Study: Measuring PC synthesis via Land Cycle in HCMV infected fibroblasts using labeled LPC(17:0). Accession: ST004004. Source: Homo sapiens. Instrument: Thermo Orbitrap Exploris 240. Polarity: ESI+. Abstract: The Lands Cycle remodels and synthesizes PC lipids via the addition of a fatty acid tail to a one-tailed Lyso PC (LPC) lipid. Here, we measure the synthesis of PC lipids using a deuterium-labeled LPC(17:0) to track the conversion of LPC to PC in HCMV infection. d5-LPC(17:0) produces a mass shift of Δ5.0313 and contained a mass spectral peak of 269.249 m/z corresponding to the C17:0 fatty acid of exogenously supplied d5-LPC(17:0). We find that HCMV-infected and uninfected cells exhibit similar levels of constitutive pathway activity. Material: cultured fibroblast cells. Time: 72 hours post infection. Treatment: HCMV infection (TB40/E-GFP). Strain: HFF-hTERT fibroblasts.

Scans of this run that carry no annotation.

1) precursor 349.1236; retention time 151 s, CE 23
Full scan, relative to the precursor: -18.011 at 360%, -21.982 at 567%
82.0372:8.4,
189.0499:23.4,
233.0398:19.0,
247.7726:9.7,
248.9225:9.6,
289.1024:30.0,
344.3900:7.5,
349.1233:100.0

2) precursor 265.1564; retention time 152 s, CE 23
57.0698:75.5,
69.9269:31.2,
209.1175:100.0,
239.1103:36.5,
250.0348:26.9

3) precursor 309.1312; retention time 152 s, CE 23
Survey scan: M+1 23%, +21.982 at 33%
55.0826:0.8,
64.9128:0.9,
87.0899:0.9,
133.8304:0.9,
141.1360:0.9,
158.1516:0.8,
174.0584:9.2,
210.9214:0.8,
260.1010:0.9,
263.1215:1.2,
309.1300:100.0

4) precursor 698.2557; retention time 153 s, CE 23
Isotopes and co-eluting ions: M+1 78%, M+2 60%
80.9478:98.1,
113.1329:40.6,
180.8976:48.0,
183.8805:36.2,
202.0890:78.8,
221.0840:60.3,
295.1040:50.1,
322.2880:55.3,
345.0468:41.2,
355.0724:39.4,
369.1230:100.0,
660.1610:40.5

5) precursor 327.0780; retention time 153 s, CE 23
107.8962:5.6,
109.9399:6.0,
171.7929:6.5,
226.1691:5.3,
260.7290:6.0,
264.8063:6.7,
271.0783:11.1,
327.0783:100.0

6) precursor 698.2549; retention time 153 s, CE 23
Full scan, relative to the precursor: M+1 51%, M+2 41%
80.9479:100.0,
82.9447:66.9,
121.1023:45.3,
164.8717:42.4,
221.0837:79.9,
340.1831:42.2,
397.8219:49.1,
411.3213:50.4

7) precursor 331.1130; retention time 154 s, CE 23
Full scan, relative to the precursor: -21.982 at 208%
62.9817:53.6,
80.9478:7.6,
99.9968:3.8,
146.9424:3.2,
231.0602:7.9,
309.9763:3.3,
331.1123:100.0

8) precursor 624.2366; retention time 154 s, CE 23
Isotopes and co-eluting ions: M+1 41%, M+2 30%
83.9544:70.2,
221.0842:70.3,
264.1258:69.8,
267.3040:68.3,
295.1034:100.0,
337.7266:74.5,
424.9342:71.2,
433.1683:71.3

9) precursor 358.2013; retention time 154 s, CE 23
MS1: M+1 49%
60.8988:41.9,
88.1140:47.9,
151.1524:47.5,
184.0758:43.6,
196.1129:46.7,
249.1821:100.0,
281.7007:43.9,
313.0340:52.0,
341.6952:47.6,
343.0396:43.8,
358.2043:65.1

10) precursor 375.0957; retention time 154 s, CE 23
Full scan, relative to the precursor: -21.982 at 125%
69.0063:14.2,
69.8980:14.4,
83.0490:16.0,
125.9630:15.4,
164.1195:12.4,
185.9699:13.3,
276.9860:41.5,
291.0015:100.0

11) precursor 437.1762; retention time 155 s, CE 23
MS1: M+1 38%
60.9609:2.4,
109.1140:2.1,
189.8264:2.2,
203.1214:2.1,
287.0702:2.1,
384.3253:3.5,
402.3355:7.9,
420.3489:3.7,
437.1755:100.0

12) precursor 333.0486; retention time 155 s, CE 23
58.0838:14.5,
61.0573:14.1,
65.9910:16.0,
90.9768:21.2,
291.0026:25.5,
305.0172:22.5,
313.1867:14.5,
333.0493:100.0

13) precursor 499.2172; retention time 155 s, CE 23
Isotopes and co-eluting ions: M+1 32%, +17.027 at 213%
85.0090:22.7,
104.9159:26.1,
157.9191:28.3,
177.2256:26.2,
179.8759:27.5,
295.0083:100.0,
313.0193:47.5,
331.7719:24.9,
441.0120:35.5,
468.0424:24.4

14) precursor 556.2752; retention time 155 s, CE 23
70.0747:93.8,
85.0994:87.7,
158.1446:100.0,
159.9529:85.5,
164.9760:93.8,
179.8836:94.2,
297.9463:98.0,
449.6824:95.6

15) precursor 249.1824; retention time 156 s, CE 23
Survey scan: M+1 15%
249.1823:100.0

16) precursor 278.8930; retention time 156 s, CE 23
80.9478:100.0,
103.8825:17.8,
140.1697:17.1

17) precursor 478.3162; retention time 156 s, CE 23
93.9466:75.5,
103.9805:77.6,
114.0721:69.8,
173.9257:75.5,
185.8041:65.8,
204.2383:67.2,
234.7420:81.1,
257.0506:76.0,
282.0006:76.2,
290.7071:69.3,
341.7914:71.2,
343.2799:70.6,
343.8629:81.1,
352.1155:100.0,
361.1595:68.8,
430.1293:87.1

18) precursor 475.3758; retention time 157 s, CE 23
58.9360:93.4,
93.1025:100.0,
111.1270:97.9,
115.0645:91.0,
115.8433:93.0,
162.0762:87.3,
174.2052:89.0,
220.1182:83.2,
287.9961:99.4,
356.2364:99.7,
453.9907:87.9

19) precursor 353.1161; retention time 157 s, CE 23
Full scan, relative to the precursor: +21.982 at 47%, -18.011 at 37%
126.0588:100.0,
171.0506:76.1,
172.8908:87.4,
196.8162:94.0,
253.1928:91.2

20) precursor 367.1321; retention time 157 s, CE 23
160.0426:4.8,
176.1433:100.0,
190.0864:52.2,
294.1853:50.7,
322.1803:35.3,
367.1373:4.6

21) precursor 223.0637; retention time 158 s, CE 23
84.0242:3.9,
135.1165:7.7,
145.0649:5.5,
167.1429:5.7,
208.1943:4.8,
223.0636:100.0

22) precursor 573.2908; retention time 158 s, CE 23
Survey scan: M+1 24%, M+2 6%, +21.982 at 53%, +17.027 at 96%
88.8917:90.0,
140.0236:93.6,
264.8573:90.2,
292.9134:85.0,
314.3414:96.3,
532.8085:92.7,
539.0939:100.0

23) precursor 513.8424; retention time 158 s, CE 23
64.1451:84.3,
69.2785:85.0,
74.9806:99.5,
105.6345:91.6,
110.6188:86.7,
112.2600:89.6,
229.2587:100.0,
313.3272:90.4

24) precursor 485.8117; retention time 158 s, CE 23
78.9669:90.1,
150.8613:85.6,
238.8824:86.7,
248.1732:82.6,
290.3558:100.0,
315.3080:86.2,
362.2459:87.3,
475.0640:90.9

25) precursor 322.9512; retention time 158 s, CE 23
242.7990:98.9,
304.9288:100.0

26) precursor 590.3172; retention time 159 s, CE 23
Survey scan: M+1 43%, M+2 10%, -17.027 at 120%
97.0491:96.8,
193.1346:85.7,
291.8643:100.0,
321.9322:85.0,
557.5285:97.3

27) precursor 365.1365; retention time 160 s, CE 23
86.1084:6.3,
105.0382:4.5,
236.7507:4.5,
332.9583:12.8,
365.1360:100.0

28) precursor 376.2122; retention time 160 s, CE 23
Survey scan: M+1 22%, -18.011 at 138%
50.4456:59.3,
71.7656:62.2,
80.7483:54.5,
92.3781:57.7,
139.2418:57.3,
206.2634:64.7,
211.3503:56.3,
376.2141:100.0

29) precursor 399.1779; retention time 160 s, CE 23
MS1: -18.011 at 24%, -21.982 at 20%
63.0786:3.2,
80.9479:6.0,
181.0870:3.7,
202.8723:3.4,
203.0853:15.4,
236.9320:3.2,
297.0245:3.3,
365.0057:3.8,
399.1770:100.0

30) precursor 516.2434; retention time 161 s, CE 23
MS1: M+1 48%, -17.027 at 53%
55.9969:1.5,
66.0159:1.5,
100.9664:1.6,
152.1619:1.8,
180.1225:1.7,
191.1498:1.8,
295.6919:1.7,
350.9754:1.7,
416.7904:2.0,
471.0471:1.6,
516.2430:100.0

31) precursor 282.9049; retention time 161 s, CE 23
282.2209:29.2,
283.0781:86.5,
283.1698:100.0,
283.1868:30.5,
283.2056:58.3,
283.2247:50.6

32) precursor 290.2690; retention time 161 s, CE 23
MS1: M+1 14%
122.0811:0.7,
242.2480:1.3,
262.9695:0.5,
276.9861:2.7,
290.2689:100.0

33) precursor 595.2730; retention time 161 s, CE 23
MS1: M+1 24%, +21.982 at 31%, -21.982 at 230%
80.9481:2.2,
192.0122:1.8,
251.0522:1.8,
346.0938:1.9,
521.1980:7.8,
548.5828:1.9,
577.2624:2.7,
595.2720:100.0

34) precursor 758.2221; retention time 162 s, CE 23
80.9479:10.8,
82.9451:6.3,
90.9546:4.8,
131.8770:4.5,
142.0545:5.1,
167.0557:10.9,
202.0888:10.0,
221.0849:14.9,
225.0431:11.7,
239.0956:21.7,
281.0514:30.7,
295.1044:7.9,
299.0616:100.0,
299.0817:7.8,
341.0186:7.4,
355.0694:50.0,
359.0287:41.3,
415.0367:48.0,
429.0885:72.8,
448.2448:4.4,
503.1080:57.5,
633.9608:5.4,
652.2319:5.0,
758.2179:7.4

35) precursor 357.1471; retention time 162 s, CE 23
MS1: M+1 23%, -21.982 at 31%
55.0745:4.6,
109.0004:4.8,
139.9710:5.1,
151.8528:4.5,
243.8681:4.5,
279.7056:4.9,
287.0067:6.7,
314.8390:4.9,
357.1466:100.0

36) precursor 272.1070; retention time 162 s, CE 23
109.8691:4.0,
113.1184:3.8,
172.7870:4.4,
222.1910:3.9,
256.9735:4.0,
272.1070:100.0

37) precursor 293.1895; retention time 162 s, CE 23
109.0402:8.8,
169.9693:9.6,
268.7446:8.7,
278.9833:13.6,
293.1895:100.0

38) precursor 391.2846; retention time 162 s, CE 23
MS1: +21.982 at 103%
88.9812:72.7,
89.9618:71.5,
309.1322:70.3,
347.1048:100.0

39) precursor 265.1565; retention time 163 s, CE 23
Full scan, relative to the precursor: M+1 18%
123.0213:48.2,
146.1403:44.9,
147.0666:37.3,
151.9066:36.1,
207.8046:39.2,
209.1177:100.0,
259.0846:44.9

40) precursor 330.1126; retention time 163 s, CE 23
51.0349:5.9,
55.0733:6.0,
59.0861:7.1,
62.0297:7.8,
80.9480:8.1,
134.0376:7.7,
187.8463:7.1,
270.9376:6.1,
316.2628:6.3,
330.1125:100.0

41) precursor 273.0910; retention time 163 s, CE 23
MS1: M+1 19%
110.9173:0.5,
273.0910:100.0

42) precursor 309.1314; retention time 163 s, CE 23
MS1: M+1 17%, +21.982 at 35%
50.0393:1.4,
53.9044:1.2,
99.9365:1.5,
124.1132:1.3,
174.0583:7.9,
217.8560:1.3,
263.1213:2.6,
309.1302:100.0

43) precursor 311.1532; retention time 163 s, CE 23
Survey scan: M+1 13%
80.9480:7.9,
84.9597:9.7,
174.0283:5.4,
203.0598:7.7,
229.0752:9.2,
269.0580:5.7,
275.1329:5.3,
283.1685:9.5,
293.1422:16.4,
311.1526:100.0

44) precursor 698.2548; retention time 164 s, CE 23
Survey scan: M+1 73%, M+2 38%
80.9479:91.8,
122.1630:40.2,
190.1466:40.3,
207.8540:50.5,
221.0843:49.9,
239.0952:100.0,
256.0934:44.6,
272.9500:48.7,
295.1031:55.6,
369.1225:61.2,
460.1330:42.2

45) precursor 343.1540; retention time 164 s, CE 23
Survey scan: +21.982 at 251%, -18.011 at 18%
117.9646:17.4,
240.2321:100.0

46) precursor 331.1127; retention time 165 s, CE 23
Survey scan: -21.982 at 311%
52.9225:4.6,
62.9817:57.1,
65.9471:4.2,
71.0324:4.7,
80.9480:10.4,
147.9476:5.2,
231.0601:6.9,
253.1312:11.2,
263.0637:6.1,
279.7828:4.8,
331.1128:100.0

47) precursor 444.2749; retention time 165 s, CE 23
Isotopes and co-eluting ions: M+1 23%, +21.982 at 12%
74.0707:70.2,
80.9478:82.5,
92.9721:70.3,
196.1674:74.9,
198.1964:77.4,
224.0854:75.9,
303.1305:100.0,
312.7678:83.6

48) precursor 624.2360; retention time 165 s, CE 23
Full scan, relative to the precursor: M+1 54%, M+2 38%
66.9492:48.9,
80.9478:42.2,
101.1037:42.4,
221.0850:58.3,
226.1915:35.7,
295.1026:100.0,
320.1967:46.0

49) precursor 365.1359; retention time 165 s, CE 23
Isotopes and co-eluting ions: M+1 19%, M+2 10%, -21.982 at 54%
115.0148:49.3,
116.0084:48.0,
202.0889:100.0,
217.0200:54.1,
356.9123:52.4

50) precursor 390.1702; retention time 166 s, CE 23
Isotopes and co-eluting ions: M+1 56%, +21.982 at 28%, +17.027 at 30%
63.0346:34.7,
91.0542:38.6,
102.9191:34.0,
126.0120:37.6,
268.0974:100.0,
385.3479:40.3

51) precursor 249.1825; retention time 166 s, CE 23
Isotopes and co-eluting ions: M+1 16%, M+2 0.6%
249.1823:100.0
